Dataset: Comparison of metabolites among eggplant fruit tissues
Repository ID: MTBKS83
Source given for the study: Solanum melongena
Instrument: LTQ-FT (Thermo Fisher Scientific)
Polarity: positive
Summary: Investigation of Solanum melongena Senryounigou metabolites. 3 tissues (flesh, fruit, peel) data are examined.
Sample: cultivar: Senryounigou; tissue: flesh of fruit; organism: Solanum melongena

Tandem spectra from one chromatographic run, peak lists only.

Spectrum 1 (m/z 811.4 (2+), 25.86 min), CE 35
mz <- c(666.2, 671.9, 680.1, 680.9, 722.4, 723.4, 728.1, 736.7, 737.5, 738.2, 787.9, 788.7, 793.5, 994.5, 1065.5, 1066.4, 1164.5, 1165.6, 1166.6, 1221.7, 1222.7)
int <- c(23, 4, 55, 10, 10, 5, 5, 100, 20, 3, 7, 18, 12, 6, 6, 3, 16, 13, 6, 9, 6)

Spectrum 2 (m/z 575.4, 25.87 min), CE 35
mz <- c(271.2, 371.3, 391.3, 409.3, 411.4, 413.3, 414.4, 419.3, 420.4, 437.3, 438.4, 455.4, 469.4, 507.5, 508.5, 525.4, 526.4, 543.4, 544.5, 557.4, 558.4, 559.4)
int <- c(10, 5, 7, 20, 12, 100, 25, 12, 5, 31, 11, 7, 7, 7, 7, 43, 22, 44, 18, 22, 40, 11)

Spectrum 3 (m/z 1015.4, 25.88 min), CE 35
mz <- c(549.5, 567.3, 577.2, 585.2, 595.2, 603.5, 613.3, 631.0, 645.4, 741.1, 742.3, 759.1, 786.1, 787.4, 788.2, 805.2, 806.3, 822.5, 823.2, 961.1, 979.2, 997.2)
int <- c(7, 7, 6, 5, 8, 6, 14, 14, 7, 24, 7, 30, 9, 78, 9, 100, 12, 7, 15, 9, 60, 15)

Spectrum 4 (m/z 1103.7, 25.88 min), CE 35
mz <- c(339.4, 485.3, 486.4, 487.4, 504.3, 607.3, 608.5, 647.4, 648.4, 665.3, 666.3, 667.5, 859.3, 891.6, 892.4, 893.3, 1043.5, 1044.5, 1045.7, 1083.6, 1084.7, 1085.8)
int <- c(5, 10, 13, 5, 4, 8, 6, 21, 8, 100, 50, 9, 5, 6, 14, 7, 31, 23, 8, 18, 13, 4)

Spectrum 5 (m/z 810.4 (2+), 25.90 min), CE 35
mz <- c(665.9, 666.7, 680.1, 680.9, 722.6, 723.7, 728.2, 736.6, 737.5, 788.1, 789.0, 793.1, 794.2, 994.5, 1065.5, 1066.5, 1164.6, 1165.6, 1166.6, 1221.6, 1222.7)
int <- c(11, 12, 63, 9, 15, 4, 5, 100, 22, 17, 5, 8, 5, 4, 10, 4, 21, 13, 5, 8, 7)

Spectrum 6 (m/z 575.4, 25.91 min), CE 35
mz <- c(273.3, 391.3, 409.4, 410.5, 411.4, 412.6, 413.3, 414.4, 437.2, 438.4, 455.3, 468.8, 469.4, 507.7, 525.4, 526.5, 543.4, 544.5, 556.5, 557.4, 558.4, 559.5)
int <- c(11, 15, 25, 9, 16, 13, 100, 27, 34, 11, 15, 10, 9, 8, 56, 33, 66, 21, 10, 29, 61, 21)

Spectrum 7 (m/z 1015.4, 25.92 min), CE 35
mz <- c(515.1, 539.3, 567.4, 585.4, 595.2, 613.2, 631.3, 741.3, 759.1, 769.4, 787.2, 788.5, 795.1, 804.5, 805.2, 821.1, 823.1, 978.5, 979.4, 980.4, 995.4, 997.2)
int <- c(5, 7, 8, 11, 16, 21, 11, 12, 32, 20, 100, 6, 5, 12, 89, 9, 26, 8, 57, 16, 12, 13)

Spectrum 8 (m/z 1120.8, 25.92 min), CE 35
mz <- c(514.3, 570.5, 571.6, 608.3, 647.5, 665.5, 666.5, 738.3, 834.6, 860.3, 876.1, 892.5, 893.4, 894.3, 923.4, 1043.6, 1044.5, 1045.7, 1084.9, 1101.4, 1102.5, 1103.5)
int <- c(3, 8, 5, 5, 5, 47, 44, 4, 4, 6, 4, 8, 17, 8, 5, 10, 37, 3, 15, 9, 100, 4)

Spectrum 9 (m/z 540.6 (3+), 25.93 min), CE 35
mz <- c(491.6, 497.9, 509.7, 526.0, 680.1, 736.7, 737.6)
int <- c(14, 7, 8, 4, 5, 100, 16)

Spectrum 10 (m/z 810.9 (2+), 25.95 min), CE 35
mz <- c(456.3, 666.1, 666.9, 679.9, 680.5, 722.6, 723.7, 727.9, 736.4, 737.2, 787.9, 788.7, 793.2, 994.5, 995.6, 1065.6, 1066.6, 1164.6, 1165.6, 1166.6, 1221.7, 1222.6)
int <- c(5, 28, 7, 46, 50, 31, 7, 8, 91, 100, 16, 22, 13, 10, 6, 11, 8, 29, 17, 9, 11, 10)

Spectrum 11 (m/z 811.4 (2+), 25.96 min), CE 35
mz <- c(308.2, 666.2, 680.1, 681.1, 722.4, 723.1, 727.7, 728.5, 736.6, 737.6, 788.2, 789.1, 793.6, 994.5, 1065.6, 1066.6, 1164.6, 1165.6, 1166.7, 1221.6, 1222.6, 1223.7)
int <- c(3, 17, 69, 20, 12, 11, 8, 4, 100, 21, 18, 7, 12, 5, 10, 4, 17, 12, 5, 7, 5, 3)

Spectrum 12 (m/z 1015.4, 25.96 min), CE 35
mz <- c(567.0, 577.3, 585.4, 595.3, 613.1, 631.1, 723.4, 741.3, 759.1, 760.1, 769.4, 787.3, 788.7, 805.1, 806.0, 822.1, 823.0, 965.3, 979.2, 980.2, 995.3, 997.4)
int <- c(7, 10, 8, 21, 25, 7, 12, 10, 18, 5, 12, 100, 6, 71, 6, 7, 13, 6, 61, 7, 6, 9)

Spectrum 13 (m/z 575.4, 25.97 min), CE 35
mz <- c(325.3, 391.3, 409.3, 411.3, 412.6, 413.3, 414.4, 419.4, 437.4, 438.3, 449.3, 455.4, 508.4, 525.4, 526.5, 540.8, 543.4, 544.5, 556.6, 557.4, 558.3, 559.6)
int <- c(13, 14, 11, 9, 20, 52, 32, 18, 44, 20, 12, 14, 15, 71, 19, 11, 100, 16, 34, 46, 59, 9)

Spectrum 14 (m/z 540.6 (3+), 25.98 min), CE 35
mz <- c(491.4, 509.6, 510.2, 525.7, 680.5, 736.6, 737.5)
int <- c(7, 6, 5, 5, 5, 100, 16)

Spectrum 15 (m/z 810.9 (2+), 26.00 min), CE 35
mz <- c(666.1, 667.0, 680.0, 681.0, 722.7, 723.7, 728.0, 736.6, 737.6, 788.1, 789.0, 793.2, 994.6, 1065.5, 1066.5, 1164.6, 1165.6, 1221.6, 1222.6)
int <- c(21, 4, 63, 12, 16, 4, 6, 100, 16, 17, 4, 7, 5, 8, 4, 19, 11, 11, 6)

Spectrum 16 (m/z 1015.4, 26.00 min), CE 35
mz <- c(567.1, 577.4, 585.5, 595.3, 613.4, 631.3, 741.0, 759.2, 768.7, 769.5, 787.3, 788.4, 803.3, 804.5, 805.3, 821.8, 823.1, 978.1, 979.3, 980.5, 986.0, 997.1)
int <- c(6, 4, 8, 16, 20, 8, 16, 26, 8, 19, 100, 5, 7, 15, 54, 4, 17, 11, 35, 11, 5, 11)

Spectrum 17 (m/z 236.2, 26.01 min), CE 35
mz <- c(86.0, 87.1)
int <- c(100, 6)

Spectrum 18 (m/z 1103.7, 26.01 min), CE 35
mz <- c(339.2, 485.4, 486.3, 504.3, 607.3, 632.4, 647.3, 648.4, 665.4, 666.4, 667.4, 745.5, 859.4, 891.5, 892.4, 893.3, 1043.5, 1044.6, 1045.5, 1083.7, 1084.6, 1085.7)
int <- c(6, 12, 11, 9, 12, 6, 16, 13, 100, 31, 7, 5, 5, 6, 14, 6, 33, 23, 6, 19, 10, 5)

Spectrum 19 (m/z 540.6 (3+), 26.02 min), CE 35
mz <- c(482.0, 491.3, 492.0, 498.0, 509.8, 510.5, 525.8, 626.5, 679.8, 680.6, 736.4, 737.1, 737.9)
int <- c(4, 15, 10, 15, 18, 3, 7, 3, 4, 10, 96, 100, 8)

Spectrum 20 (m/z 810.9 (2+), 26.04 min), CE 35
mz <- c(666.1, 680.0, 680.6, 681.6, 722.7, 723.7, 727.7, 736.4, 737.1, 738.1, 787.9, 788.7, 792.8, 793.6, 994.5, 1065.6, 1066.5, 1164.6, 1165.6, 1166.5, 1221.6, 1222.7)
int <- c(33, 65, 40, 5, 29, 5, 9, 83, 100, 6, 17, 15, 7, 16, 7, 14, 6, 32, 18, 9, 20, 7)

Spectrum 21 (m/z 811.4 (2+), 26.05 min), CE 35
mz <- c(308.3, 666.2, 667.1, 680.1, 681.0, 722.7, 727.6, 736.6, 737.5, 780.5, 788.2, 789.0, 793.3, 794.1, 994.5, 1065.5, 1066.6, 1164.6, 1165.6, 1166.6, 1221.7, 1222.7)
int <- c(5, 15, 4, 57, 16, 16, 6, 100, 23, 3, 25, 4, 9, 5, 4, 8, 6, 21, 12, 4, 10, 7)

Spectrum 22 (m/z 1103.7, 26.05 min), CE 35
mz <- c(339.3, 485.3, 486.3, 487.2, 504.2, 536.4, 607.4, 632.4, 647.3, 648.5, 665.3, 666.4, 667.4, 834.3, 891.6, 892.4, 893.5, 1043.5, 1044.5, 1045.6, 1083.7, 1084.7)
int <- c(6, 14, 12, 5, 4, 4, 12, 5, 21, 9, 100, 44, 13, 8, 8, 17, 6, 41, 22, 10, 19, 18)

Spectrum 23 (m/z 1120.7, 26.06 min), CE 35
mz <- c(486.6, 665.3, 666.4, 667.7, 806.2, 860.8, 893.5, 986.3, 1044.6, 1083.9, 1084.7, 1094.7, 1096.7, 1101.5, 1102.6)
int <- c(5, 38, 26, 6, 3, 3, 12, 4, 26, 7, 31, 3, 6, 22, 100)

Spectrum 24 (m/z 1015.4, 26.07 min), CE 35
mz <- c(567.4, 585.4, 595.3, 613.2, 631.4, 645.1, 759.0, 760.2, 769.5, 777.1, 785.2, 787.4, 788.4, 804.4, 805.3, 821.2, 822.5, 823.2, 960.9, 979.2, 980.3, 997.4)
int <- c(14, 5, 10, 22, 5, 4, 16, 10, 15, 7, 10, 100, 8, 10, 38, 4, 10, 7, 4, 53, 6, 8)

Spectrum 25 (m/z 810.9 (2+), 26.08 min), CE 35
mz <- c(666.1, 667.1, 679.9, 680.6, 681.6, 722.5, 723.2, 727.7, 736.4, 737.1, 738.3, 788.2, 789.1, 793.1, 794.0, 994.5, 1065.6, 1066.6, 1164.6, 1165.6, 1221.6, 1222.5)
int <- c(29, 8, 50, 50, 7, 19, 12, 8, 88, 100, 7, 21, 4, 11, 5, 6, 11, 6, 28, 16, 12, 8)

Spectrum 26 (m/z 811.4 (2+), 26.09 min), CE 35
mz <- c(308.3, 665.9, 666.7, 680.1, 681.1, 722.4, 723.1, 728.0, 736.7, 737.5, 738.2, 788.2, 788.9, 793.3, 994.5, 1065.5, 1066.6, 1164.6, 1165.6, 1166.7, 1221.6, 1222.7)
int <- c(4, 12, 9, 59, 12, 9, 8, 7, 100, 12, 4, 20, 4, 7, 4, 11, 5, 20, 11, 3, 8, 5)

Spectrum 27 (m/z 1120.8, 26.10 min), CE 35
mz <- c(648.4, 665.4, 666.3, 667.4, 771.8, 834.5, 875.4, 893.4, 972.1, 1044.1, 1044.8, 1058.9, 1084.6, 1089.3, 1102.5, 1103.7)
int <- c(6, 22, 33, 9, 3, 3, 4, 14, 3, 27, 14, 3, 21, 5, 100, 5)

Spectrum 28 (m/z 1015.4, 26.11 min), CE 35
mz <- c(595.4, 613.3, 631.2, 649.1, 741.4, 751.4, 758.9, 759.5, 769.3, 776.1, 785.6, 786.6, 787.4, 803.6, 804.7, 805.3, 823.2, 977.0, 979.2, 980.4, 996.8, 997.6)
int <- c(14, 14, 15, 11, 15, 9, 10, 8, 32, 7, 9, 7, 100, 7, 10, 76, 12, 7, 62, 11, 9, 9)

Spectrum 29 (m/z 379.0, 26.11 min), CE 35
mz <- c(310.0, 311.0, 312.0)
int <- c(100, 13, 29)

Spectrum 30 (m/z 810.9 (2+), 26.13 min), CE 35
mz <- c(666.2, 667.1, 679.9, 680.6, 722.7, 723.5, 728.0, 736.6, 737.6, 787.9, 788.6, 792.9, 793.7, 794.8, 994.4, 1065.5, 1066.5, 1164.6, 1165.6, 1166.7, 1221.6, 1222.6)
int <- c(15, 4, 30, 30, 14, 4, 6, 100, 17, 6, 8, 6, 8, 3, 4, 7, 4, 20, 11, 4, 9, 6)

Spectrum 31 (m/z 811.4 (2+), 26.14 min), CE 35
mz <- c(666.2, 667.1, 679.8, 680.5, 681.1, 722.5, 723.2, 727.7, 736.7, 737.6, 787.9, 788.7, 792.8, 793.7, 994.6, 1065.6, 1066.5, 1164.6, 1165.6, 1166.7, 1221.6, 1222.7)
int <- c(15, 3, 28, 23, 10, 9, 11, 6, 100, 20, 7, 11, 3, 8, 4, 9, 4, 19, 9, 3, 7, 5)

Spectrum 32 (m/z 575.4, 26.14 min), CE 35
mz <- c(271.1, 283.2, 409.3, 413.3, 414.3, 419.4, 420.3, 437.3, 438.4, 451.3, 469.4, 470.4, 507.5, 508.4, 516.4, 525.4, 526.4, 543.5, 544.5, 557.3, 558.3, 559.5)
int <- c(21, 12, 13, 100, 21, 34, 12, 58, 17, 45, 23, 10, 10, 10, 10, 46, 23, 23, 9, 62, 70, 21)

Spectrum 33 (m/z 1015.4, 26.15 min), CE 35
mz <- c(465.4, 471.6, 549.1, 577.2, 595.3, 613.2, 631.4, 733.3, 741.0, 759.2, 769.3, 778.3, 787.2, 788.2, 805.1, 806.2, 823.2, 977.2, 979.2, 980.1, 997.8, 998.5)
int <- c(6, 5, 7, 5, 15, 12, 10, 7, 16, 33, 17, 5, 100, 6, 84, 8, 7, 4, 75, 18, 4, 6)

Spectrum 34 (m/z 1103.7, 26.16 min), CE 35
mz <- c(339.2, 485.4, 486.4, 504.3, 607.3, 647.3, 648.3, 665.4, 666.4, 667.3, 834.4, 859.6, 875.4, 891.7, 892.5, 893.5, 1043.4, 1044.4, 1045.6, 1083.7, 1084.7, 1085.7)
int <- c(8, 9, 7, 4, 10, 15, 9, 100, 28, 7, 8, 4, 4, 6, 9, 6, 29, 19, 7, 22, 9, 4)

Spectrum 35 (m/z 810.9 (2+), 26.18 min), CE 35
mz <- c(666.1, 671.0, 679.8, 680.5, 681.5, 722.6, 723.6, 727.6, 736.4, 737.2, 788.1, 789.1, 792.7, 793.6, 994.4, 1065.6, 1066.5, 1164.6, 1165.6, 1166.8, 1221.6, 1222.7)
int <- c(27, 3, 52, 52, 5, 27, 6, 8, 83, 100, 22, 4, 8, 11, 9, 11, 7, 28, 19, 5, 13, 7)

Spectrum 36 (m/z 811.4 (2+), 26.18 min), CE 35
mz <- c(308.3, 666.2, 679.8, 680.6, 681.6, 722.7, 723.7, 728.0, 736.4, 737.1, 738.1, 788.2, 789.2, 793.7, 994.6, 1065.5, 1066.5, 1164.6, 1165.6, 1166.7, 1221.6, 1222.6)
int <- c(6, 23, 59, 57, 6, 25, 7, 10, 95, 100, 9, 24, 7, 13, 7, 14, 8, 40, 16, 8, 12, 9)

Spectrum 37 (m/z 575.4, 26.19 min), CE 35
mz <- c(269.1, 271.3, 391.2, 409.4, 413.4, 414.3, 419.3, 420.4, 437.3, 438.3, 451.3, 452.4, 469.4, 507.5, 508.5, 516.4, 525.4, 543.4, 544.6, 557.3, 558.4, 559.5)
int <- c(9, 17, 8, 9, 46, 13, 40, 9, 100, 23, 46, 15, 28, 10, 10, 30, 27, 13, 18, 57, 62, 26)

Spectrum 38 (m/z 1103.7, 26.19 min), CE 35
mz <- c(339.3, 485.4, 486.4, 514.2, 607.5, 608.4, 632.3, 647.3, 649.4, 665.4, 666.4, 667.5, 834.4, 859.4, 891.4, 892.4, 893.4, 1043.4, 1044.5, 1083.7, 1084.7, 1085.8)
int <- c(8, 13, 12, 5, 10, 5, 5, 22, 6, 100, 35, 7, 6, 6, 5, 11, 5, 38, 24, 20, 13, 6)

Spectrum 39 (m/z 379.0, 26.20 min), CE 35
mz <- c(310.0, 311.1, 312.1)
int <- c(100, 12, 27)

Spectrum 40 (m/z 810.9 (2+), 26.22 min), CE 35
mz <- c(308.4, 665.9, 666.6, 679.8, 680.6, 681.5, 722.5, 723.2, 727.8, 736.6, 737.6, 788.2, 789.1, 793.1, 794.0, 994.6, 1065.5, 1164.5, 1165.6, 1166.6, 1221.6, 1222.7)
int <- c(4, 10, 13, 43, 38, 4, 9, 11, 7, 100, 20, 19, 5, 11, 6, 5, 11, 19, 10, 4, 10, 6)

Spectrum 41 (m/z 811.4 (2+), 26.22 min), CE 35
mz <- c(666.0, 667.1, 679.9, 680.6, 681.5, 722.7, 723.5, 727.8, 736.3, 737.1, 738.1, 788.1, 789.1, 793.0, 793.8, 994.5, 1065.5, 1066.5, 1164.5, 1165.5, 1221.7, 1222.7)
int <- c(29, 8, 57, 49, 7, 26, 6, 12, 94, 100, 10, 27, 8, 7, 8, 8, 13, 7, 31, 19, 14, 9)

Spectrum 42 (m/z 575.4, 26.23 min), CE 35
mz <- c(257.2, 269.1, 345.3, 409.3, 413.4, 419.2, 420.4, 437.2, 438.4, 451.3, 452.4, 469.3, 470.3, 516.5, 525.5, 526.6, 542.7, 543.4, 556.8, 557.5, 558.4, 559.4)
int <- c(15, 7, 11, 15, 24, 38, 16, 100, 17, 72, 11, 23, 12, 30, 21, 14, 9, 12, 12, 48, 71, 19)

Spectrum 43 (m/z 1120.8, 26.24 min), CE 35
mz <- c(416.6, 439.5, 485.3, 486.2, 599.5, 648.2, 665.5, 666.4, 892.4, 893.6, 894.5, 973.9, 1044.3, 1045.4, 1084.7, 1085.8, 1087.2, 1088.2, 1100.5, 1101.5, 1102.5, 1103.6)
int <- c(8, 9, 10, 7, 11, 18, 64, 90, 9, 8, 10, 10, 67, 7, 44, 10, 10, 7, 7, 22, 100, 20)

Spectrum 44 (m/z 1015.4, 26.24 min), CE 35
mz <- c(595.4, 613.5, 630.6, 631.5, 700.1, 741.2, 742.6, 759.1, 760.3, 769.3, 777.1, 787.2, 788.5, 805.1, 806.0, 822.6, 823.4, 977.3, 978.8, 979.5, 980.4, 997.3)
int <- c(9, 13, 7, 16, 6, 17, 6, 50, 11, 17, 8, 100, 6, 89, 16, 20, 6, 6, 28, 37, 19, 6)

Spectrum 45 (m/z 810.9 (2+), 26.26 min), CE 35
mz <- c(308.3, 665.8, 666.5, 680.1, 681.1, 722.7, 723.7, 727.8, 736.6, 737.6, 787.9, 788.6, 793.2, 794.0, 994.5, 1065.5, 1066.5, 1164.5, 1165.5, 1221.6, 1222.7)
int <- c(4, 9, 10, 58, 11, 12, 4, 4, 100, 25, 8, 10, 12, 5, 5, 9, 6, 17, 12, 8, 6)

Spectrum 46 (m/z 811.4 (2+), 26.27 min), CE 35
mz <- c(666.2, 671.6, 680.1, 680.9, 681.6, 722.4, 723.1, 727.8, 736.6, 737.6, 788.1, 789.1, 792.9, 793.7, 994.5, 1065.5, 1066.6, 1164.6, 1165.6, 1166.6, 1221.6, 1222.7)
int <- c(13, 3, 59, 12, 4, 10, 12, 4, 100, 23, 14, 3, 4, 5, 5, 6, 5, 17, 9, 5, 7, 5)

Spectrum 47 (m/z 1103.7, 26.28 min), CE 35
mz <- c(339.3, 485.4, 486.4, 504.4, 607.4, 632.4, 647.3, 648.4, 665.3, 666.3, 667.5, 834.1, 859.4, 875.4, 891.7, 892.5, 893.4, 1043.5, 1044.5, 1045.5, 1083.7, 1084.7)
int <- c(8, 13, 14, 5, 11, 5, 22, 8, 100, 46, 9, 6, 5, 5, 6, 17, 9, 34, 17, 7, 22, 15)

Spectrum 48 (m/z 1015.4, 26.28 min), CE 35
mz <- c(441.3, 469.4, 567.4, 594.8, 613.3, 631.1, 700.3, 703.5, 741.1, 759.0, 760.1, 760.9, 769.3, 770.4, 787.3, 803.3, 805.1, 806.2, 823.2, 925.5, 979.1, 980.4)
int <- c(7, 7, 8, 8, 23, 13, 6, 5, 20, 33, 10, 6, 25, 13, 100, 6, 95, 13, 26, 6, 93, 17)

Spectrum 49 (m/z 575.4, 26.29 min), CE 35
mz <- c(257.2, 409.3, 412.6, 413.4, 414.4, 419.2, 420.4, 437.3, 438.3, 451.3, 453.5, 469.3, 516.5, 525.5, 539.1, 540.2, 541.3, 543.5, 544.2, 557.3, 558.5, 559.5)
int <- c(11, 19, 17, 40, 14, 46, 17, 100, 31, 49, 14, 28, 24, 26, 13, 23, 38, 29, 15, 78, 77, 26)

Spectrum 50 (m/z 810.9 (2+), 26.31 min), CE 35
mz <- c(666.2, 666.9, 680.1, 680.9, 681.6, 722.6, 727.8, 736.4, 737.0, 737.7, 788.2, 789.0, 793.2, 994.5, 995.4, 1065.6, 1066.5, 1164.6, 1165.6, 1166.6, 1221.6, 1222.7)
int <- c(29, 5, 100, 20, 5, 29, 10, 91, 75, 21, 28, 8, 11, 9, 5, 15, 6, 31, 16, 6, 15, 9)

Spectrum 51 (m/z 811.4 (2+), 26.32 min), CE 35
mz <- c(666.2, 667.2, 680.1, 681.1, 722.7, 723.7, 727.4, 728.3, 736.7, 737.6, 788.2, 789.1, 793.3, 793.9, 994.5, 1065.5, 1066.6, 1164.6, 1165.7, 1166.6, 1221.7, 1222.6)
int <- c(18, 6, 57, 14, 15, 7, 3, 5, 100, 25, 15, 5, 6, 3, 4, 12, 5, 21, 13, 4, 8, 6)

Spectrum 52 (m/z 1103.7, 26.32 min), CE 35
mz <- c(339.3, 391.3, 485.4, 486.4, 504.4, 514.3, 607.5, 608.4, 647.3, 648.4, 649.5, 665.4, 666.4, 667.5, 892.4, 893.5, 1043.4, 1044.5, 1045.4, 1083.5, 1084.7, 1085.9)
int <- c(7, 4, 16, 11, 4, 4, 10, 4, 28, 7, 4, 100, 38, 10, 15, 6, 27, 17, 9, 19, 15, 7)

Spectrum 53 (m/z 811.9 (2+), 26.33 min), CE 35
mz <- c(666.1, 666.9, 679.9, 680.6, 722.7, 723.6, 727.6, 736.4, 737.1, 737.9, 788.2, 789.0, 793.3, 794.1, 994.5, 1065.6, 1066.7, 1164.6, 1165.6, 1166.6, 1221.6, 1222.7)
int <- c(22, 5, 44, 48, 25, 5, 7, 82, 100, 7, 21, 8, 11, 6, 6, 13, 6, 31, 17, 6, 11, 7)

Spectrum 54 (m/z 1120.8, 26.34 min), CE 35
mz <- c(598.6, 665.3, 666.4, 667.4, 746.8, 842.4, 859.2, 877.9, 892.6, 893.6, 935.5, 1043.5, 1044.6, 1045.6, 1063.3, 1083.5, 1084.7, 1085.6, 1087.4, 1101.5, 1102.5, 1103.6)
int <- c(3, 40, 46, 8, 5, 4, 4, 6, 3, 17, 5, 8, 32, 7, 5, 3, 28, 4, 4, 19, 100, 6)

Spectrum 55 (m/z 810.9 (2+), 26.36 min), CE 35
mz <- c(666.2, 679.8, 680.6, 681.4, 722.7, 723.7, 728.1, 736.3, 737.1, 738.0, 788.1, 789.2, 792.8, 793.5, 994.5, 1065.5, 1066.5, 1164.6, 1165.5, 1166.7, 1221.6, 1222.6)
int <- c(29, 59, 46, 7, 29, 7, 11, 100, 80, 6, 22, 6, 7, 7, 6, 12, 10, 29, 15, 7, 15, 11)

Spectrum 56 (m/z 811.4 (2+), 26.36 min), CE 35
mz <- c(666.1, 680.1, 681.1, 722.5, 723.1, 728.2, 736.6, 737.6, 787.9, 788.6, 792.8, 793.5, 794.1, 994.5, 1065.5, 1066.6, 1164.6, 1165.6, 1166.7, 1221.6, 1222.6)
int <- c(17, 60, 13, 7, 8, 4, 100, 23, 11, 12, 5, 5, 5, 5, 7, 5, 21, 12, 4, 8, 6)

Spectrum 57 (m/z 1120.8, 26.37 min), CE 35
mz <- c(561.7, 570.9, 609.1, 638.1, 647.5, 648.2, 665.5, 666.3, 667.3, 860.6, 893.3, 1015.9, 1043.4, 1044.5, 1045.4, 1078.1, 1084.6, 1087.6, 1102.0, 1102.7, 1103.8, 1104.8)
int <- c(4, 7, 4, 5, 9, 15, 52, 76, 9, 8, 12, 4, 8, 83, 19, 6, 41, 5, 40, 100, 8, 6)

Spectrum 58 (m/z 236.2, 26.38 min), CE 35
mz <- c(86.1, 87.2)
int <- c(100, 7)

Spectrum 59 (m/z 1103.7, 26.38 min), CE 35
mz <- c(339.2, 485.4, 486.3, 504.3, 598.3, 607.3, 632.5, 647.3, 648.3, 665.3, 666.4, 667.4, 745.5, 834.4, 892.5, 893.5, 1043.5, 1044.6, 1045.6, 1083.6, 1084.5, 1085.7)
int <- c(5, 17, 9, 6, 4, 8, 5, 35, 12, 100, 43, 13, 6, 4, 16, 9, 33, 20, 6, 18, 17, 7)

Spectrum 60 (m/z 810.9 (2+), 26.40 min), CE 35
mz <- c(666.1, 680.1, 681.1, 722.4, 723.2, 727.7, 736.7, 737.6, 788.2, 789.2, 792.9, 793.6, 994.5, 1065.5, 1066.7, 1164.6, 1165.6, 1221.6, 1222.7)
int <- c(21, 62, 10, 12, 9, 7, 100, 20, 21, 6, 4, 5, 5, 8, 5, 18, 14, 9, 6)
